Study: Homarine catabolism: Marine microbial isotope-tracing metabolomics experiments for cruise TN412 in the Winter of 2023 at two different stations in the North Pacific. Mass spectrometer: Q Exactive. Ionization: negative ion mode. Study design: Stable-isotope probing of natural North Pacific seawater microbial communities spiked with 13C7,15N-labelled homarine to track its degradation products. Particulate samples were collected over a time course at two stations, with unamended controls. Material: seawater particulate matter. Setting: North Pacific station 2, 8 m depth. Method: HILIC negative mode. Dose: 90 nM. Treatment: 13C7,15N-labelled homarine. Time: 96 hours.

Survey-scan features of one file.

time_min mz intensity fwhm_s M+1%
15.05 226.915 3.0e5 15 -
15.05 61.115 2.7e5 25 -
15.06 95.951 3.5e5 12 -
15.09 107.043 4.6e5 16 -
15.17 96.712 4.5e5 7 -
15.17 434.814 3.5e5 16 -
15.19 93.008 3.1e5 9 -
15.20 147.067 3.2e5 34 -
15.20 89.013 3.1e5 12 -
15.20 160.051 2.5e5 8 -
15.20 144.056 2.4e5 9 -
15.23 81.952 1.9e5 8 -
15.25 67.029 2.4e5 28 -
15.28 61.017 3.8e5 8 -
15.29 98.966 1.5e5 9 -
15.29 61.036 1.0e5 16 -
15.31 138.937 3.9e5 29 -
15.31 96.977 3.5e5 3 -
15.31 138.066 3.1e5 37 -
15.34 123.019 1.3e5 7 -
15.36 108.019 3.7e5 21 -
15.36 146.035 1.6e5 5 -
15.36 119.060 1.3e5 9 -
15.36 174.067 1.3e5 8 -
15.36 201.078 1.3e5 4 -
15.36 156.056 1.1e5 8 -
15.36 176.082 7.0e4 6 -
15.38 76.987 4.1e5 4 -
15.38 84.019 1.2e5 10 -
15.38 238.879 1.0e5 11 -
15.38 174.078 8.3e4 9 -
15.41 154.965 8.8e4 9 -
15.41 336.847 6.7e4 10 -
15.41 138.019 5.1e4 23 -
15.42 111.008 4.7e4 8 -
15.44 177.041 4.6e4 15 -
15.47 296.869 4.8e4 7 -
15.47 85.040 4.4e4 29 -
15.48 158.934 2.0e5 4 -
15.48 176.932 1.7e5 8 -
15.48 242.904 4.9e4 24 -
15.50 98.966 8.4e4 8 -
15.52 210.908 7.5e4 26 -
15.55 128.967 1.6e5 13 -
15.55 61.002 1.3e5 5 -
15.58 211.073 5.2e4 16 -
15.58 230.105 4.8e4 35 -
15.58 131.043 4.7e4 21 -
15.58 172.070 4.7e4 15 -
15.59 151.050 6.5e4 19 -
15.59 135.019 5.8e4 22 -
15.59 188.094 4.6e4 14 -
15.61 72.992 5.4e4 25 -
15.61 170.047 4.5e4 7 -
15.61 167.057 4.3e4 7 -
15.63 61.017 2.4e5 6 -
15.63 78.918 4.8e4 38 -
15.64 194.930 7.6e4 25 -
15.64 243.100 5.8e4 15 -
15.64 255.100 5.2e4 22 -
15.66 117.020 6.9e4 11 -
15.66 93.045 5.3e4 35 -
15.66 119.048 5.1e4 8 -
15.66 147.056 4.9e4 16 -
15.66 97.003 4.4e4 21 -
15.69 252.921 4.3e4 31 -
15.71 135.944 1.2e5 35 -
15.71 61.003 8.1e4 11 -
15.71 292.913 4.3e4 11 -
15.77 241.084 5.2e4 23 -
15.77 211.073 4.9e4 68 -
15.77 148.062 4.8e4 42 -
15.77 199.073 4.8e4 21 -
15.79 210.078 9.0e4 8 -
15.79 117.020 6.6e4 11 -
15.80 116.034 4.6e4 19 -
15.83 100.984 3.6e5 14 -
15.83 122.967 2.0e5 21 -
15.83 188.939 1.2e5 6 -
15.83 80.011 9.0e4 13 -
15.83 234.923 4.7e4 26 -
15.85 166.054 1.4e5 164 -
15.89 162.959 8.7e4 15 -
15.89 228.932 5.2e4 15 -
15.91 175.024 1.1e5 9 -
15.97 61.017 3.7e5 11 -
15.97 214.081 1.3e5 16 -
15.97 98.966 5.6e4 8 -
16.00 61.017 2.8e5 5 -
16.00 61.036 5.8e4 38 -
16.00 211.912 5.6e4 15 -
16.00 168.077 4.6e4 12 -
16.02 76.987 2.3e5 4 -
16.02 153.030 4.4e4 10 -
16.02 101.034 4.3e4 41 -
16.04 129.030 4.8e4 25 -
16.05 98.966 5.4e4 27 -
16.07 147.055 4.4e4 17 -
16.11 132.983 4.6e5 23 -
16.15 87.044 1.8e5 69 -
16.15 61.027 5.8e4 30 -
16.15 102.055 5.3e4 77 -
16.16 241.084 4.4e4 7 -
16.16 112.998 4.4e4 59 -
16.19 117.019 6.4e4 15 -
16.19 87.019 4.4e4 22 -
16.21 61.001 3.6e5 34 -
16.21 110.035 2.0e5 6 -
16.21 214.082 1.3e5 8 -
16.21 196.062 7.4e4 45 -
16.21 237.871 7.1e4 13 -
16.21 61.036 4.9e4 12 -
16.24 108.056 1.5e5 16 -
16.24 94.040 9.1e4 12 -
16.24 121.059 5.9e4 59 -
16.24 188.094 5.6e4 60 -
16.24 115.014 5.2e4 24 -
16.24 139.062 5.0e4 18 -
16.24 162.030 4.9e4 64 -
16.24 80.024 4.4e4 6 -
16.24 96.044 4.3e4 33 -
16.24 217.073 4.3e4 11 -
16.26 240.871 1.0e5 16 -
16.26 238.870 8.6e4 15 -
16.27 239.871 5.4e4 17 -
16.29 234.872 6.1e4 11 -
16.29 236.870 5.7e4 9 -
16.29 85.040 4.9e4 5 -
16.30 216.089 1.1e5 55 -
16.30 160.062 9.3e4 16 -
16.30 142.040 9.0e4 14 -
16.30 159.030 6.6e4 22 -
16.30 155.035 5.6e4 41 -
16.32 90.009 3.7e5 67 -
16.32 171.067 3.6e5 52 -
16.32 172.062 1.8e5 70 -
16.32 146.035 1.7e5 8 -
16.32 135.055 1.5e5 49 -
16.32 202.073 1.4e5 34 -
16.32 166.061 1.3e5 48 -
16.32 117.019 9.2e4 8 -
16.32 183.067 8.7e4 34 -
16.32 176.082 8.2e4 4 -
16.32 147.030 7.8e4 57 -
16.32 205.073 6.5e4 41 -
16.32 135.019 6.4e4 55 -
16.32 80.916 6.2e4 35 -
16.32 185.046 6.1e4 9 -
16.32 146.054 6.0e4 24 -
16.32 230.105 5.6e4 18 -
16.32 255.100 5.1e4 17 -
16.32 226.073 5.0e4 25 -
16.32 147.055 4.9e4 25 -
16.32 108.044 4.8e4 45 -
16.32 137.054 4.6e4 41 -
16.32 149.035 4.4e4 27 -
16.32 241.084 4.3e4 24 -
16.33 140.965 3.6e5 7 -
16.33 180.958 2.3e5 4 -
16.33 118.941 2.0e5 4 -
16.33 156.942 1.8e5 7 -
16.33 135.067 1.4e5 5 -
16.33 228.932 1.4e5 7 -
16.33 80.011 1.3e5 4 -
16.33 246.930 1.0e5 5 -
16.33 61.027 7.8e4 35 -
16.33 142.962 7.6e4 9 -
16.33 225.089 6.9e4 28 -
16.33 180.077 5.4e4 34 -
16.33 242.105 5.1e4 8 -
16.33 126.030 5.0e4 29 -
16.33 176.932 5.0e4 8 -
16.35 76.990 3.7e5 86 -
16.36 61.001 2.1e5 3 -
16.36 188.954 8.5e4 8 -
16.38 119.035 6.1e4 8 -
16.40 87.019 5.1e4 19 -
16.40 123.067 4.2e4 34 -
16.43 61.036 8.2e4 13 -
16.44 61.002 1.7e5 6 -
16.44 164.065 5.4e4 24 -
16.44 103.998 5.2e4 13 -
16.44 143.915 4.5e4 11 -
16.44 322.918 4.5e4 15 -
16.44 283.637 4.4e4 110 -
16.46 61.017 4.3e5 4 -
16.46 95.024 4.0e5 32 -
16.46 125.035 2.7e5 42 -
16.46 69.008 2.5e5 51 -
16.46 177.041 7.4e4 24 -
16.46 153.030 6.2e4 7 -
16.46 116.034 6.0e4 52 -
16.46 167.057 5.8e4 13 -
16.46 115.050 4.9e4 31 -
16.46 129.030 4.9e4 38 -
16.46 112.050 4.8e4 21 -
16.46 160.070 4.7e4 21 -
16.46 141.066 4.6e4 54 -
16.46 146.046 4.4e4 27 -
16.46 85.003 4.2e4 23 -
16.47 211.912 5.3e4 25 -
16.49 61.027 7.3e4 7 -
16.50 97.003 5.1e4 16 -
16.50 131.043 5.0e4 9 -
16.52 141.030 4.9e4 29 -
16.54 104.024 1.2e5 35 -
16.54 120.019 1.1e5 32 -
16.54 117.020 7.9e4 18 -
16.55 124.051 3.5e5 44 -
16.55 76.987 2.5e5 11 -
16.55 243.100 6.0e4 8 -
16.55 200.057 5.7e4 78 -
16.55 98.966 4.8e4 118 -
16.55 148.062 4.4e4 46 -
16.57 207.088 5.3e4 19 -
16.58 203.057 5.0e4 14 -
16.58 226.073 4.5e4 18 -
16.58 119.048 4.3e4 10 -
16.63 110.043 1.4e5 47 -
16.63 184.062 1.3e5 20 -
16.63 174.067 1.1e5 24 -
16.63 76.003 1.0e5 22 -
16.63 117.020 9.7e4 7 -
16.63 176.057 6.4e4 6 -
16.63 71.013 5.2e4 67 -
16.63 245.914 4.9e4 5 -
16.63 237.089 4.9e4 8 -
16.63 85.040 4.5e4 43 -
16.63 218.068 4.3e4 22 -
16.64 215.093 4.5e4 6 -
16.67 61.017 3.3e5 9 -
16.71 123.030 5.3e4 22 -
16.74 115.014 5.7e4 21 -
16.74 170.046 5.2e4 18 -
16.75 169.051 5.6e4 23 -
16.77 149.035 5.0e4 30 -
16.77 138.019 4.8e4 61 -
16.77 173.977 4.3e4 25 -
16.77 199.073 4.3e4 28 -
16.79 113.035 1.5e5 22 -
16.79 94.004 1.1e5 31 -
16.79 188.057 1.1e5 8 -
16.79 117.019 8.6e4 7 -
16.79 199.062 6.1e4 8 -
16.79 158.054 5.2e4 7 -
16.79 93.028 5.2e4 6 -
16.79 85.003 4.9e4 8 -
16.79 118.004 4.8e4 9 -
16.79 125.071 4.6e4 10 -
16.79 141.030 4.4e4 5 -
16.83 84.044 5.4e4 14 -
16.83 149.962 5.1e4 41 -
16.85 274.909 4.8e4 20 -
16.88 238.949 6.4e4 178 -
16.88 115.050 4.5e4 16 -
16.88 69.016 4.3e4 10 -
16.88 146.024 4.3e4 17 -
16.89 61.027 8.1e4 37 -
16.89 237.124 7.1e4 10 -
16.89 114.933 7.1e4 59 -
16.91 245.914 4.9e4 19 -
16.91 88.003 4.4e4 9 -
16.92 142.962 4.5e4 14 -
16.94 100.003 4.9e4 14 -
16.94 99.055 4.3e4 30 -
16.99 107.037 6.6e4 26 -
16.99 177.041 4.2e4 8 -
17.01 207.953 4.8e4 47 -
17.04 208.949 7.2e4 13 -
17.07 117.019 5.6e4 6 -
17.08 61.017 4.5e5 13 -
17.08 199.062 5.2e4 22 -
17.08 212.236 4.5e4 12 -
17.10 61.017 2.5e5 9 -
17.10 211.912 6.0e4 13 -
17.11 117.928 1.5e5 54 -
17.16 96.976 4.5e4 25 -
17.23 222.930 4.7e4 52 -
17.27 125.071 4.7e4 8 -
17.30 124.051 3.2e5 17 -
17.30 76.987 2.8e5 5 -
17.30 84.044 6.3e4 7 -
17.30 121.059 5.1e4 6 -
17.32 117.020 7.7e4 6 -
17.32 87.019 5.7e4 100 -
17.32 230.105 4.4e4 8 -
17.32 118.004 4.2e4 18 -
17.35 87.044 1.5e5 14 -
17.37 100.003 5.0e4 24 -
17.40 61.001 3.7e5 87 -
17.41 121.028 9.7e4 22 -
17.43 165.019 6.4e4 14 -
17.43 215.009 5.5e4 129 -
17.43 322.919 4.2e4 20 -
17.46 137.035 2.0e5 28 -
17.46 209.009 1.6e5 10 -
17.46 123.019 1.5e5 9 -
17.46 117.020 1.1e5 4 -
17.46 135.067 1.1e5 45 -
17.46 129.030 5.8e4 16 -
17.46 146.046 5.8e4 9 -
17.46 141.066 5.7e4 16 -
17.46 220.083 5.6e4 7 -
17.46 137.071 4.5e4 11 -
17.46 123.038 4.4e4 14 -
17.46 108.032 4.3e4 23 -
17.48 61.002 1.0e5 6 -
17.48 241.084 4.4e4 16 -
17.51 191.975 9.1e4 99 -
17.51 148.112 4.4e4 30 -
17.55 80.964 3.1e5 12 -
17.57 76.990 3.7e5 75 -
17.57 99.925 9.7e4 15 -
17.57 224.094 6.0e4 14 -
17.57 207.088 4.5e4 15 -
17.58 134.894 8.8e4 16 -
17.58 211.073 5.7e4 62 -
17.60 174.940 7.3e4 15 -
17.60 164.065 5.1e4 36 -
17.62 114.933 1.3e5 13 -
17.62 241.923 4.6e4 10 -
17.63 125.071 4.2e4 32 -
17.65 194.905 1.9e5 14 -
17.65 61.027 8.5e4 11 -
17.65 137.054 6.5e4 12 -
17.65 118.926 5.9e4 12 -
17.66 61.036 6.6e4 38 -
17.66 147.055 6.3e4 42 -
17.66 117.019 4.8e4 4 -
17.66 242.105 4.7e4 31 -
17.66 160.070 4.4e4 18 -
17.68 117.928 2.5e5 18 -
17.68 135.038 5.0e4 31 -
17.68 115.050 4.9e4 42 -
17.69 140.046 1.6e5 25 -
17.69 256.947 9.3e4 26 -
17.69 198.956 7.5e4 35 -
17.69 192.077 4.7e4 7 -
17.71 199.062 5.5e4 18 -
17.72 134.981 1.7e5 138 -
17.72 61.003 6.4e4 8 -
17.74 280.906 4.5e4 8 -
17.74 226.073 4.4e4 27 -
17.77 93.033 2.0e5 186 -
17.77 152.046 1.8e5 20 -
17.77 117.020 8.4e4 7 -
17.77 185.046 5.6e4 30 -
17.77 122.054 4.9e4 29 -
17.77 131.043 4.9e4 32 -
17.77 108.032 4.4e4 25 -
17.77 245.914 4.4e4 15 -
17.77 93.019 4.2e4 7 -
17.77 182.056 4.2e4 19 -
17.79 155.045 4.4e4 45 -
17.80 137.940 1.5e5 67 -
17.80 220.084 4.4e4 23 -
17.83 86.024 3.5e5 163 -
17.83 134.071 1.6e5 60 -
17.83 169.051 6.5e4 34 -
17.83 126.030 6.3e4 35 -
17.83 96.019 5.2e4 32 -
17.83 218.104 4.6e4 13 -
17.83 241.084 4.5e4 27 -
17.83 129.055 4.4e4 7 -
17.85 119.060 1.2e5 45 -
17.85 115.029 8.4e4 21 -
17.85 61.027 7.8e4 25 -
17.85 190.062 6.4e4 13 -
17.85 149.035 6.1e4 58 -
17.85 199.073 5.7e4 30 -
17.85 180.077 5.6e4 58 -
17.85 243.100 4.8e4 40 -
17.85 102.019 4.2e4 6 -
17.86 87.044 1.8e5 35 -
17.88 61.016 3.1e5 6 -
17.88 177.041 6.3e4 57 -
17.88 167.057 5.1e4 45 -
17.89 108.019 4.4e5 35 -
17.89 65.997 4.4e5 36 -
17.89 93.008 4.3e5 22 -
17.89 76.987 3.3e5 7 -
17.89 125.035 3.0e5 10 -
17.89 98.024 3.0e5 53 -
17.89 69.008 2.9e5 34 -
17.89 138.066 2.8e5 44 -
17.89 186.078 2.7e5 57 -
17.89 172.062 2.1e5 45 -
17.89 89.013 2.0e5 31 -
17.89 84.019 1.9e5 9 -
17.89 119.024 1.9e5 29 -
17.89 135.055 1.8e5 37 -
17.89 120.019 1.7e5 7 -
17.89 104.024 1.5e5 29 -
17.89 108.039 1.4e5 12 -
17.89 98.035 1.4e5 12 -
17.89 138.030 1.4e5 17 -
17.89 201.078 1.4e5 8 -
17.89 117.020 1.3e5 10 -
17.89 179.057 1.3e5 8 -
17.89 193.073 1.2e5 8 -
